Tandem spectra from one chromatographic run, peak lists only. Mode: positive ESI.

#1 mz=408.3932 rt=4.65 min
m/e & int \\
408.3992 & 54 \\
391.3860 & 14 \\
391.3695 & 25 \\
391.2846 & 460 \\
279.1590 & 94 \\
261.1466 & 31 \\
167.0345 & 123 \\
149.0233 & 999 \\
121.0281 & 29 \\
113.1339 & 11 \\
71.0865 & 29 \\
57.0722 & 15 \\

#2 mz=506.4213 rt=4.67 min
m/e & int \\
506.4219 & 999 \\
504.8742 & 81 \\
489.4571 & 40 \\
433.3868 & 849 \\
433.2647 & 37 \\
432.4190 & 37 \\
432.3902 & 37 \\
405.3994 & 48 \\
367.3394 & 161 \\
366.3474 & 40 \\
366.3283 & 46 \\
123.1181 & 116 \\
116.1459 & 84 \\
88.1134 & 712 \\

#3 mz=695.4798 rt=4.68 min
m/e & int \\
695.4765 & 999 \\
580.5378 & 402 \\

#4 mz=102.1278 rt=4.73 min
m/e & int \\
102.1294 & 999 \\
84.0829 & 5 \\
74.0979 & 12 \\
67.9903 & 6 \\
60.0843 & 299 \\
60.0480 & 392 \\
59.8992 & 9 \\
58.0673 & 19 \\

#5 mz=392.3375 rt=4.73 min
m/e & int \\
392.3426 & 20 \\
280.1616 & 73 \\
279.1581 & 32 \\
262.1536 & 27 \\
261.1523 & 12 \\
168.0368 & 51 \\
167.0340 & 115 \\
150.0269 & 467 \\
149.0232 & 999 \\
121.0285 & 19 \\
113.1339 & 20 \\
71.0873 & 25 \\
57.0733 & 23 \\

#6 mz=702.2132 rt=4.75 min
m/e & int \\
702.2086 & 999 \\
667.1682 & 107 \\
519.1299 & 30 \\
503.1129 & 26 \\
445.1180 & 345 \\
429.0879 & 409 \\
371.1004 & 448 \\
355.0696 & 595 \\
341.0166 & 285 \\
297.0802 & 81 \\
281.0509 & 187 \\
266.9977 & 134 \\
223.0636 & 130 \\
207.0313 & 44 \\

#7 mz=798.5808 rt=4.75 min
m/e & int \\
781.5697 & 23 \\
781.5123 & 20 \\
780.6819 & 23 \\
780.5679 & 43 \\
780.5218 & 67 \\
739.4629 & 25 \\
701.5773 & 54 \\
683.5615 & 57 \\
391.2858 & 999 \\
279.1595 & 141 \\
261.1501 & 34 \\
184.0708 & 23 \\
167.0343 & 85 \\
149.0219 & 200 \\

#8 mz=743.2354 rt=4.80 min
m/e & int \\
743.2360 & 999 \\
726.4910 & 269 \\
725.5988 & 115 \\
725.5557 & 500 \\
628.5460 & 746 \\
627.5424 & 36 \\
545.5076 & 189 \\
506.4818 & 96 \\
505.4794 & 96 \\
353.3483 & 107 \\
352.3514 & 107 \\
341.3093 & 53 \\
303.2875 & 50 \\
59.0691 & 80 \\

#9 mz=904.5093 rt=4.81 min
m/e & int \\
904.5013 & 999 \\
887.3699 & 149 \\
886.3716 & 13 \\
844.4236 & 11 \\
842.4520 & 7 \\
819.4407 & 6 \\
817.4818 & 28 \\
817.4468 & 9 \\
809.3250 & 12 \\
769.2928 & 18 \\
719.4962 & 110 \\
697.5182 & 20 \\
505.4698 & 7 \\
207.9973 & 43 \\

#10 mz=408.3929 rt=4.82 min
m/e & int \\
408.3909 & 162 \\
391.3283 & 11 \\
391.2841 & 492 \\
334.3070 & 11 \\
279.1570 & 73 \\
261.1483 & 30 \\
167.0334 & 139 \\
149.0237 & 999 \\
121.0286 & 27 \\
113.1313 & 21 \\
71.0875 & 23 \\
57.0718 & 15 \\

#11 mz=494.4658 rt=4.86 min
m/e & int \\
477.2922 & 92 \\
406.4024 & 43 \\
309.1181 & 37 \\
184.0744 & 29 \\
104.1072 & 22 \\
103.1316 & 321 \\
102.1278 & 999 \\
88.1136 & 224 \\
59.0729 & 49 \\
59.0646 & 81 \\

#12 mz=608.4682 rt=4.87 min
m/e & int \\
608.4631 & 999 \\
590.4586 & 19 \\
548.5178 & 20 \\
184.0732 & 324 \\
124.9986 & 9 \\

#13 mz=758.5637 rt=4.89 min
m/e & int \\
758.5614 & 999 \\
740.5365 & 34 \\
724.5363 & 9 \\
617.5122 & 25 \\
617.4708 & 12 \\
573.4869 & 853 \\
571.6551 & 19 \\
499.4591 & 15 \\
481.4625 & 11 \\
335.2550 & 9 \\
184.0744 & 157 \\

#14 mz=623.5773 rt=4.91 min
m/e & int \\
623.5681 & 999 \\
563.3325 & 439 \\
558.4556 & 438 \\
528.2010 & 213 \\
503.4473 & 467 \\
337.2704 & 128 \\
286.2506 & 391 \\
233.0756 & 424 \\
91.0566 & 177 \\
59.0626 & 343 \\

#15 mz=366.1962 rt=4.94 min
m/e & int \\
284.2975 & 94 \\
283.1654 & 125 \\
279.0953 & 999 \\
201.0440 & 184 \\
181.0772 & 100 \\
88.1133 & 479 \\

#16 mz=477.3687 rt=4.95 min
m/e & int \\
477.3727 & 999 \\
460.2725 & 237 \\
285.2772 & 93 \\
102.1363 & 56 \\
59.0621 & 311 \\

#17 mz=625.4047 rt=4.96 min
m/e & int \\
625.4116 & 999 \\
504.4588 & 109 \\
93.0900 & 47 \\
59.0631 & 87 \\

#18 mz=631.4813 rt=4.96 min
m/e & int \\
587.2983 & 67 \\
573.4308 & 999 \\
572.3976 & 200 \\
572.3621 & 989 \\
571.3496 & 299 \\
555.4089 & 983 \\
443.3672 & 937 \\
376.2641 & 54 \\
358.2473 & 105 \\
146.9794 & 518 \\
59.0629 & 203 \\

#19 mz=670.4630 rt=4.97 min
m/e & int \\
670.4592 & 999 \\
653.4639 & 176 \\
653.4273 & 117 \\
625.4165 & 172 \\
519.3812 & 78 \\
519.3587 & 26 \\
385.2783 & 23 \\
239.2287 & 18 \\
119.0932 & 25 \\

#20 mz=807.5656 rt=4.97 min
m/e & int \\
790.5463 & 19 \\
727.6390 & 18 \\
727.5910 & 208 \\
709.5767 & 999 \\
565.5283 & 45 \\
564.5170 & 18 \\
547.5244 & 219 \\
546.5195 & 40 \\
529.5168 & 80 \\
528.5097 & 29 \\
517.5144 & 19 \\
263.2562 & 71 \\
262.2540 & 99 \\
184.0724 & 23 \\

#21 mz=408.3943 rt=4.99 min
m/e & int \\
408.3934 & 218 \\
391.3699 & 28 \\
391.2835 & 515 \\
334.3192 & 11 \\
320.3084 & 18 \\
279.1586 & 73 \\
261.1497 & 24 \\
167.0340 & 141 \\
149.0232 & 999 \\
121.0296 & 29 \\
113.1337 & 34 \\
71.0871 & 32 \\
57.0731 & 23 \\

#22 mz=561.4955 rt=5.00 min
m/e & int \\
561.4977 & 999 \\
525.4462 & 10 \\
519.3327 & 63 \\
501.3235 & 726 \\
488.4158 & 56 \\
488.3925 & 14 \\
483.3342 & 57 \\
483.3101 & 136 \\
422.3651 & 12 \\
420.4188 & 28 \\
261.2160 & 9 \\
170.1222 & 8 \\
123.1172 & 26 \\
98.9837 & 13 \\

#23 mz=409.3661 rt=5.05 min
m/e & int \\
409.3619 & 732 \\
392.3646 & 103 \\
392.2887 & 816 \\
391.3614 & 62 \\
391.3402 & 42 \\
280.1737 & 35 \\
280.1594 & 78 \\
279.1510 & 102 \\
267.1392 & 34 \\
262.1602 & 59 \\
168.0343 & 109 \\
167.0341 & 131 \\
150.0257 & 363 \\
149.0227 & 999 \\

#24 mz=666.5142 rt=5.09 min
m/e & int \\
666.5092 & 234 \\
608.4619 & 999 \\
590.4557 & 62 \\
551.4934 & 16 \\
184.0716 & 193 \\

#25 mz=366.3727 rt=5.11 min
m/e & int \\
366.3717 & 999 \\
284.2963 & 396 \\
283.1747 & 9 \\
279.0941 & 356 \\
265.1242 & 9 \\
223.1027 & 25 \\
201.0473 & 45 \\
195.1234 & 12 \\
88.1135 & 114 \\
84.0840 & 27 \\

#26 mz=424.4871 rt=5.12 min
m/e & int \\
424.4883 & 999 \\
407.3851 & 15 \\
407.3310 & 161 \\
407.2370 & 31 \\
325.2892 & 66 \\
254.1538 & 24 \\
242.2836 & 18 \\
239.1479 & 284 \\
165.0925 & 43 \\
164.0950 & 15 \\
133.0859 & 33 \\
89.0630 & 27 \\
88.1117 & 32 \\
85.0264 & 14 \\

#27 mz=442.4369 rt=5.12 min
m/e & int \\
442.4313 & 999 \\
384.2962 & 86 \\
205.1148 & 18 \\
165.0916 & 150 \\
102.1266 & 57 \\
88.1190 & 29 \\
88.1091 & 18 \\
59.0628 & 535 \\

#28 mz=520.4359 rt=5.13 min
m/e & int \\
520.4361 & 435 \\
447.3999 & 999 \\
446.3843 & 528 \\
123.1196 & 293 \\
88.1154 & 801 \\
59.0626 & 43 \\

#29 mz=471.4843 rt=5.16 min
m/e & int \\
413.2690 & 999 \\
388.2458 & 77 \\
88.1132 & 743 \\
57.0712 & 30 \\

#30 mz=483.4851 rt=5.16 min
m/e & int \\
466.3767 & 905 \\
384.3916 & 274 \\
384.3767 & 731 \\
284.1829 & 314 \\
132.1407 & 321 \\
100.1147 & 999 \\
74.0994 & 80 \\
59.0652 & 72 \\

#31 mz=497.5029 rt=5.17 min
m/e & int \\
497.4964 & 999 \\
439.4284 & 123 \\
420.3408 & 121 \\
410.4117 & 179 \\
385.1538 & 58 \\
379.2916 & 229 \\
185.0944 & 40 \\
184.0679 & 320 \\
88.1140 & 553 \\
84.0824 & 148 \\
59.0614 & 68 \\

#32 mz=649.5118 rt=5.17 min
m/e & int \\
649.5140 & 999 \\
590.3434 & 16 \\
562.3925 & 103 \\
464.3058 & 14 \\
430.3492 & 21 \\
339.3167 & 12 \\
339.2816 & 8 \\
259.1636 & 11 \\
88.1170 & 6 \\
59.0647 & 7 \\

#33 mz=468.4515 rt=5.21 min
m/e & int \\
468.4498 & 701 \\
451.3659 & 473 \\
283.1769 & 999 \\
177.1135 & 297 \\
133.0892 & 45 \\
102.1299 & 53 \\
89.0618 & 276 \\
88.1126 & 123 \\
59.0639 & 346 \\

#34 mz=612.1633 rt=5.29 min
m/e & int \\
612.1599 & 956 \\
595.1608 & 61 \\
595.1204 & 133 \\
373.0799 & 147 \\
371.0916 & 62 \\
355.0713 & 999 \\
299.0579 & 64 \\
297.0838 & 564 \\
281.0495 & 980 \\
267.0001 & 60 \\
223.0633 & 257 \\
207.0434 & 57 \\
207.0305 & 131 \\
184.0718 & 61 \\

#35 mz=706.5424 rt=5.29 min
m/e & int \\
706.5350 & 999 \\
647.4649 & 18 \\
646.4091 & 112 \\
590.3767 & 63 \\
587.3526 & 37 \\
587.3217 & 24 \\
543.3163 & 24 \\
407.3184 & 28 \\
367.3812 & 16 \\
340.3530 & 19 \\
186.0724 & 16 \\
185.0771 & 20 \\
184.0728 & 242 \\
104.1071 & 15 \\

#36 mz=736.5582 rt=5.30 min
m/e & int \\
719.5395 & 22 \\
678.5043 & 999 \\
621.4819 & 18 \\
595.4739 & 67 \\
184.0722 & 201 \\

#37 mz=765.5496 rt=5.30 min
m/e & int \\
765.5382 & 396 \\
748.5297 & 46 \\
748.5084 & 11 \\
706.4928 & 21 \\
706.4440 & 21 \\
700.5162 & 14 \\
678.5060 & 674 \\
650.5338 & 40 \\
624.5217 & 26 \\
624.4970 & 19 \\
576.5038 & 999 \\
575.5114 & 70 \\
575.4880 & 47 \\
184.0737 & 163 \\

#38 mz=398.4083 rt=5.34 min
m/e & int \\
398.4085 & 487 \\
381.3721 & 39 \\
353.3593 & 23 \\
340.3567 & 999 \\
269.0975 & 11 \\
228.2283 & 13 \\
212.2293 & 21 \\
173.0423 & 15 \\
102.1262 & 12 \\
88.1132 & 27 \\
59.0634 & 415 \\

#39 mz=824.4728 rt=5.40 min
m/e & int \\
824.4749 & 999 \\
806.6510 & 134 \\
737.4406 & 707 \\
726.5950 & 29 \\
641.4402 & 44 \\
639.5254 & 735 \\
638.5223 & 133 \\
637.5306 & 28 \\
637.5076 & 35 \\
625.5221 & 57 \\
544.2322 & 39 \\
457.2007 & 147 \\
455.1858 & 536 \\
184.0717 & 53 \\

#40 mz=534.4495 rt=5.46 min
m/e & int \\
517.2208 & 90 \\
461.4205 & 254 \\
439.1032 & 83 \\
397.0393 & 275 \\
227.1994 & 59 \\
199.1673 & 56 \\
155.0679 & 49 \\
144.1192 & 177 \\
143.1266 & 94 \\
123.1191 & 44 \\
88.1132 & 999 \\

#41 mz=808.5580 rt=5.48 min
m/e & int \\
808.5491 & 578 \\
790.5477 & 27 \\
728.6017 & 262 \\
710.5913 & 999 \\
623.5028 & 53 \\
566.5482 & 33 \\
548.5402 & 252 \\
532.5413 & 19 \\
530.5283 & 105 \\
518.5261 & 16 \\
282.2791 & 17 \\
264.2686 & 183 \\
252.2685 & 13 \\
207.9990 & 19 \\

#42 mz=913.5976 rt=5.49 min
m/e & int \\
896.5794 & 217 \\
896.5544 & 392 \\
855.5591 & 95 \\
853.5123 & 95 \\
853.4872 & 152 \\
828.5422 & 93 \\
728.5899 & 254 \\
728.5581 & 999 \\
727.5654 & 105 \\
653.5264 & 83 \\
636.5341 & 750 \\
635.5339 & 218 \\
531.4886 & 135 \\
388.2987 & 128 \\

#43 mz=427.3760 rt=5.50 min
m/e & int \\
315.2606 & 91 \\
297.2549 & 118 \\
185.1147 & 999 \\
157.1190 & 86 \\
139.1128 & 149 \\
88.1139 & 32 \\

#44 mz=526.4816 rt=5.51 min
m/e & int \\
327.2142 & 150 \\
100.1145 & 999 \\
83.0854 & 113 \\

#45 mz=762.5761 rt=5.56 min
m/e & int \\
704.5201 & 649 \\
621.4860 & 999 \\
619.5007 & 14 \\
577.5169 & 597 \\
337.2727 & 23 \\
335.2585 & 39 \\
185.0768 & 10 \\
184.0728 & 163 \\

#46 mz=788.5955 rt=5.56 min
m/e & int \\
770.5521 & 131 \\
730.5342 & 504 \\
647.4967 & 114 \\
646.4804 & 20 \\
608.4974 & 44 \\
603.5258 & 999 \\
602.5150 & 101 \\
601.5299 & 25 \\
601.5063 & 48 \\
590.4968 & 14 \\
590.4757 & 14 \\
398.3882 & 17 \\
184.0720 & 280 \\

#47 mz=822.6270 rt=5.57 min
m/e & int \\
822.6371 & 999 \\
820.0094 & 8 \\
805.5266 & 8 \\
804.6474 & 12 \\
764.5800 & 14 \\
764.5403 & 7 \\
764.5175 & 7 \\
660.6027 & 11 \\
637.5197 & 321 \\
623.4993 & 12 \\
580.5643 & 9 \\
562.5410 & 8 \\
526.2923 & 7 \\
184.0742 & 42 \\

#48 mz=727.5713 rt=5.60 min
m/e & int \\
727.5674 & 999 \\
709.5715 & 20 \\
668.4307 & 95 \\
601.5302 & 8 \\
601.5051 & 8 \\
544.5274 & 9 \\
544.4864 & 15 \\
544.4374 & 57 \\
543.4436 & 19 \\
522.4740 & 11 \\
521.4762 & 11 \\
184.0728 & 346 \\
146.9803 & 18 \\
124.9997 & 12 \\

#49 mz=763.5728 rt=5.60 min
m/e & int \\
705.5220 & 84 \\
622.4880 & 269 \\
621.4868 & 19 \\
578.5215 & 999 \\
577.5165 & 120 \\
184.0732 & 19 \\

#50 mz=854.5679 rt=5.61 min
m/e & int \\
854.5664 & 999 \\
851.8518 & 7 \\
837.5475 & 30 \\
774.6107 & 11 \\
577.5172 & 289 \\
447.3526 & 6 \\
184.0731 & 152 \\

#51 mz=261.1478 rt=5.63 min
m/e & int \\
244.1139 & 284 \\
220.1135 & 270 \\
202.1160 & 259 \\
201.0583 & 387 \\
160.0346 & 444 \\
159.0334 & 115 \\
158.9960 & 287 \\
150.0646 & 111 \\
141.0399 & 324 \\
141.0053 & 459 \\
140.0020 & 504 \\
99.9843 & 91 \\
99.9753 & 250 \\
98.9772 & 999 \\

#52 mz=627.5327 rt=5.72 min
m/e & int \\
627.5312 & 999 \\
625.5326 & 10 \\
609.4626 & 89 \\
497.4118 & 174 \\
420.3810 & 28 \\
403.3554 & 6 \\
395.3135 & 11 \\
378.3698 & 8 \\
341.3044 & 173 \\
269.2257 & 8 \\
267.2691 & 7 \\
203.1779 & 13 \\
149.0737 & 8 \\
119.0843 & 7 \\

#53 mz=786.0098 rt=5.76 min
m/e & int \\
767.5972 & 40 \\
767.5854 & 24 \\
603.5522 & 28 \\
601.5560 & 25 \\
601.5181 & 999 \\
352.2872 & 16 \\
265.2466 & 23 \\
184.0744 & 132 \\
59.0623 & 18 \\

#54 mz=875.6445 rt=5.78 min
m/e & int \\
875.6427 & 999 \\
788.5961 & 36 \\
788.5421 & 287 \\
788.4623 & 40 \\
690.6664 & 46 \\
690.6371 & 91 \\
603.5311 & 469 \\
602.5117 & 63 \\
577.5163 & 35 \\
576.5209 & 34 \\
575.5121 & 25 \\
575.4922 & 34 \\
413.2677 & 64 \\
88.1121 & 24 \\

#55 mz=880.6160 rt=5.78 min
m/e & int \\
863.5555 & 157 \\
603.5328 & 999 \\
577.5071 & 11 \\
184.0727 & 154 \\

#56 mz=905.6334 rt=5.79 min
m/e & int \\
888.5626 & 188 \\
628.5364 & 999 \\
627.5341 & 189 \\
342.3087 & 29 \\
341.3046 & 35 \\

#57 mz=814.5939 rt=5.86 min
m/e & int \\
796.6616 & 16 \\
756.5504 & 453 \\
673.5132 & 49 \\
629.5436 & 999 \\
628.5343 & 105 \\
627.5312 & 71 \\
343.3109 & 12 \\
342.3072 & 26 \\
341.3047 & 22 \\
184.0722 & 115 \\

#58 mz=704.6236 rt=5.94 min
m/e & int \\
702.3306 & 65 \\
686.5658 & 147 \\
627.4914 & 12 \\
503.5009 & 12 \\
185.0760 & 435 \\
184.9627 & 19 \\
184.0737 & 999 \\
166.0631 & 18 \\
125.0007 & 97 \\
86.0985 & 35 \\

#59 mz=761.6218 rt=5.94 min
m/e & int \\
759.1525 & 37 \\
703.5741 & 533 \\
620.5321 & 65 \\
620.4761 & 24 \\
604.5359 & 90 \\
576.5049 & 96 \\
185.0770 & 137 \\
184.0738 & 999 \\
125.0000 & 28 \\

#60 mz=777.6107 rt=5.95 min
m/e & int \\
636.5037 & 19 \\
592.5364 & 999 \\
591.5336 & 141 \\
184.0734 & 19 \\

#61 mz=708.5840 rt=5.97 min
m/e & int \\
706.2856 & 36 \\
579.5217 & 38 \\
186.0769 & 190 \\
185.0759 & 382 \\
184.0727 & 999 \\
124.9998 & 43 \\
86.0984 & 17 \\

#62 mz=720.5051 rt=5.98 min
m/e & int \\
703.5247 & 94 \\
605.5444 & 154 \\
579.5286 & 58 \\
579.4822 & 19 \\
577.5173 & 999 \\
523.4618 & 23 \\
401.2918 & 24 \\
385.2742 & 46 \\
336.2297 & 26 \\
313.2732 & 21 \\
239.2379 & 19 \\
186.0791 & 27 \\
185.0746 & 54 \\
184.0727 & 190 \\

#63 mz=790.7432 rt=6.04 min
m/e & int \\
788.0400 & 18 \\
732.5508 & 470 \\
707.5403 & 70 \\
706.5373 & 17 \\
649.5168 & 999 \\
605.5405 & 815 \\
604.5345 & 113 \\
603.5309 & 94 \\
591.5342 & 23 \\
404.3874 & 284 \\
386.3753 & 18 \\
369.3507 & 718 \\
184.0728 & 670 \\
124.9983 & 20 \\

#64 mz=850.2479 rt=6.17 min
m/e & int \\
850.2451 & 999 \\
815.2103 & 129 \\
733.5718 & 58 \\
732.5530 & 65 \\
665.5443 & 163 \\
503.1029 & 76 \\
445.1190 & 151 \\
429.0846 & 149 \\
371.1019 & 286 \\
355.0696 & 470 \\
341.0206 & 119 \\
281.0526 & 91 \\
266.9985 & 59 \\
184.0716 & 91 \\

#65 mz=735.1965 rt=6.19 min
m/e & int \\
733.2165 & 25 \\
187.0806 & 28 \\
186.0781 & 259 \\
185.0767 & 377 \\
184.0735 & 999 \\
125.0009 & 33 \\

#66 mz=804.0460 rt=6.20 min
m/e & int \\
787.5701 & 292 \\
786.5656 & 212 \\
785.6285 & 106 \\
784.5796 & 146 \\
783.5619 & 347 \\
782.5629 & 136 \\
745.4797 & 436 \\
621.4852 & 296 \\
619.5524 & 114 \\
618.5509 & 366 \\
605.5462 & 999 \\
599.5017 & 110 \\
587.5396 & 235 \\
184.0731 & 851 \\

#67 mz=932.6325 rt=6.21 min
m/e & int \\
915.5938 & 165 \\
915.5565 & 18 \\
872.4855 & 25 \\
834.6663 & 29 \\
833.5938 & 10 \\
832.6674 & 10 \\
832.5704 & 22 \\
831.5131 & 14 \\
732.5381 & 19 \\
655.5612 & 999 \\
341.2956 & 13 \\

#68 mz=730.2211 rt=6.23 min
m/e & int \\
712.5704 & 288 \\
711.5744 & 34 \\
604.5307 & 32 \\
589.4955 & 33 \\
550.5168 & 89 \\
549.4962 & 24 \\
532.5048 & 59 \\
310.3118 & 62 \\
308.2949 & 276 \\
264.2713 & 23 \\
250.2522 & 22 \\
185.0757 & 92 \\
184.0737 & 999 \\
125.0002 & 23 \\

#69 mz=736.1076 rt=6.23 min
m/e & int \\
734.2037 & 49 \\
732.5367 & 25 \\
595.4826 & 32 \\
188.0853 & 30 \\
187.0800 & 54 \\
186.0781 & 312 \\
185.0764 & 349 \\
184.0727 & 999 \\
125.0015 & 36 \\

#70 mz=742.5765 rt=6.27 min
m/e & int \\
725.5071 & 163 \\
724.5693 & 24 \\
627.5318 & 929 \\
601.5134 & 999 \\
600.5045 & 49 \\
599.4988 & 33 \\
421.2719 & 47 \\
341.3043 & 125 \\
314.2780 & 17 \\
287.2363 & 49 \\
269.2235 & 30 \\
203.1794 & 16 \\
184.0732 & 419 \\
155.0093 & 14 \\

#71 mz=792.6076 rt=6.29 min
m/e & int \\
651.5242 & 163 \\
650.5201 & 20 \\
649.5145 & 12 \\
607.5545 & 999 \\
606.5521 & 231 \\
605.5483 & 162 \\
184.0733 & 26 \\

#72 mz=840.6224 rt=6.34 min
m/e & int \\
782.5672 & 290 \\
699.5331 & 999 \\
655.5645 & 555 \\
389.3036 & 10 \\
184.0732 & 37 \\

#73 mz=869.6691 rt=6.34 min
m/e & int \\
869.6673 & 69 \\
811.5704 & 32 \\
782.5615 & 999 \\
782.4753 & 11 \\
777.5555 & 11 \\
684.5887 & 232 \\
683.5851 & 54 \\
682.5850 & 68 \\
605.5307 & 17 \\
527.2894 & 28 \\
386.2883 & 12 \\
184.0734 & 124 \\

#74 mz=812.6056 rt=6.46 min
m/e & int \\
812.5995 & 999 \\
794.6827 & 50 \\
794.6484 & 14 \\
767.5486 & 16 \\
725.5249 & 15 \\
650.6333 & 26 \\
649.6358 & 13 \\
632.6338 & 30 \\
627.5344 & 203 \\
341.3042 & 14 \\
208.0019 & 16 \\
186.0784 & 20 \\
185.0762 & 23 \\
184.0734 & 95 \\

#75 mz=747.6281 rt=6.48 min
m/e & int \\
745.1855 & 86 \\
729.5956 & 88 \\
568.4996 & 167 \\
550.4896 & 595 \\
549.4871 & 141 \\
340.2917 & 61 \\
339.2890 & 60 \\
314.2768 & 160 \\
313.2737 & 189 \\
312.2609 & 126 \\
311.2585 & 150 \\
185.0759 & 352 \\
184.0730 & 999 \\
124.9999 & 65 \\

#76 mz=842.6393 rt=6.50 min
m/e & int \\
784.5834 & 685 \\
701.5471 & 54 \\
657.5796 & 999 \\
602.5247 & 10 \\
352.2839 & 12 \\
184.0727 & 87 \\

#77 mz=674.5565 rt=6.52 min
m/e & int \\
656.4999 & 64 \\
533.4916 & 497 \\
434.2654 & 34 \\
408.2497 & 67 \\
390.2761 & 689 \\
364.2607 & 295 \\
313.2742 & 35 \\
311.2578 & 576 \\
305.2833 & 29 \\
292.2983 & 57 \\
285.2422 & 999 \\
266.2855 & 29 \\
229.2148 & 28 \\
211.2049 & 34 \\

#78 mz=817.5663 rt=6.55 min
m/e & int \\
759.5717 & 351 \\
676.5340 & 225 \\
632.5676 & 987 \\
631.5615 & 118 \\
185.0749 & 131 \\
184.0727 & 999 \\

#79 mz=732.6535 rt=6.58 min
m/e & int \\
730.2694 & 58 \\
714.5964 & 111 \\
591.5222 & 27 \\
185.0755 & 364 \\
184.0729 & 999 \\
166.0618 & 14 \\
125.0001 & 71 \\
86.0979 & 26 \\

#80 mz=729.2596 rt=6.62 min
m/e & int \\
711.5931 & 999 \\
710.5896 & 167 \\
567.5500 & 64 \\
566.5502 & 23 \\
549.5419 & 367 \\
548.5397 & 137 \\
533.5461 & 20 \\
531.5318 & 106 \\
530.5284 & 46 \\
519.5308 & 16 \\
282.2794 & 21 \\
265.2714 & 136 \\
264.2682 & 276 \\
252.2682 & 19 \\

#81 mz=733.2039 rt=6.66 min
m/e & int \\
731.2315 & 17 \\
715.5966 & 23 \\
592.5314 & 19 \\
186.0769 & 27 \\
185.0765 & 107 \\
184.0732 & 999 \\
125.0002 & 34 \\

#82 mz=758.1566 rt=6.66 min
m/e & int \\
756.5554 & 24 \\
740.6238 & 28 \\
734.5733 & 34 \\
185.0755 & 52 \\
184.0729 & 999 \\
125.0000 & 26 \\

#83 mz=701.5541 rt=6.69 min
m/e & int \\
683.5165 & 115 \\
560.5096 & 960 \\
391.2805 & 568 \\
390.2773 & 528 \\
389.2643 & 178 \\
388.2623 & 172 \\
362.2469 & 110 \\
340.2939 & 231 \\
339.2893 & 197 \\
338.2763 & 125 \\
314.2774 & 347 \\
313.2734 & 373 \\
312.2624 & 902 \\
311.2587 & 999 \\

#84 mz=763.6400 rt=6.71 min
m/e & int \\
761.1575 & 69 \\
187.0812 & 53 \\
186.0778 & 355 \\
185.0765 & 464 \\
184.0734 & 999 \\
124.9999 & 36 \\

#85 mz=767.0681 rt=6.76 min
m/e & int \\
764.5997 & 71 \\
761.5897 & 86 \\
760.5785 & 217 \\
708.5086 & 110 \\
626.5225 & 999 \\
625.5181 & 481 \\
578.5182 & 118 \\
577.5182 & 124 \\
505.3394 & 128 \\
504.3456 & 125 \\
478.3164 & 71 \\
339.2780 & 57 \\
186.0796 & 92 \\
184.0733 & 344 \\

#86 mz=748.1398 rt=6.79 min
m/e & int \\
718.5353 & 96 \\
705.4755 & 94 \\
607.5540 & 97 \\
607.5093 & 94 \\
606.5470 & 86 \\
605.5458 & 246 \\
585.5667 & 138 \\
577.5143 & 125 \\
567.5479 & 101 \\
551.5008 & 251 \\
385.2728 & 202 \\
364.2605 & 98 \\
313.2733 & 231 \\
184.0732 & 999 \\

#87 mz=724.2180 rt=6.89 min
m/e & int \\
706.5072 & 215 \\
583.5116 & 999 \\
577.5402 & 86 \\
577.5173 & 594 \\
577.4810 & 76 \\
575.6813 & 108 \\
545.5110 & 84 \\
544.5472 & 126 \\
386.2476 & 150 \\
364.2626 & 601 \\
361.2750 & 953 \\
339.2872 & 443 \\
264.2639 & 102 \\
95.0858 & 92 \\

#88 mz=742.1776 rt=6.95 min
m/e & int \\
725.5123 & 47 \\
724.6042 & 999 \\
627.5293 & 227 \\
601.5250 & 164 \\
580.5780 & 26 \\
562.5519 & 358 \\
550.5562 & 124 \\
546.5649 & 29 \\
544.5425 & 125 \\
532.5366 & 31 \\
341.3041 & 39 \\
278.2856 & 47 \\
264.2688 & 210 \\
184.0737 & 46 \\

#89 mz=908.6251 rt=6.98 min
m/e & int \\
908.6194 & 999 \\
890.6044 & 127 \\
872.5928 & 43 \\
872.5535 & 11 \\
828.6863 & 10 \\
824.5750 & 113 \\
810.6750 & 54 \\
648.6181 & 14 \\
605.5463 & 602 \\
304.0771 & 19 \\
286.0645 & 9 \\
268.0622 & 8 \\
265.2535 & 9 \\
220.0408 & 10 \\

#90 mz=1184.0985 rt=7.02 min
m/e & int \\
1178.3811 & 225 \\
1174.2622 & 221 \\
1173.7605 & 188 \\
1140.0328 & 183 \\
1124.7261 & 136 \\
1121.3593 & 542 \\
1121.0278 & 999 \\
1120.6935 & 212 \\
1088.0052 & 222 \\
1051.1897 & 150 \\
1050.6881 & 186 \\
994.1508 & 153 \\
937.6077 & 191 \\
289.1497 & 222 \\

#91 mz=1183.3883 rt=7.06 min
m/e & int \\
1183.3833 & 999 \\
1178.0356 & 132 \\
1177.7045 & 170 \\
1173.7607 & 106 \\
1173.2506 & 130 \\
1139.6946 & 83 \\
1120.6910 & 472 \\
1120.3536 & 421 \\
1087.3230 & 91 \\
1050.1746 & 82 \\
993.6345 & 109 \\
937.0999 & 115 \\
588.3105 & 84 \\
289.1497 & 92 \\

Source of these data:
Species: Mus musculus
Study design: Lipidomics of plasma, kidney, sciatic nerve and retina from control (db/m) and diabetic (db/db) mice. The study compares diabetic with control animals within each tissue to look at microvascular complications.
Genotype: db/db
Enos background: +/+
Material: sciatic nerve
Health: diabetic
Dataset: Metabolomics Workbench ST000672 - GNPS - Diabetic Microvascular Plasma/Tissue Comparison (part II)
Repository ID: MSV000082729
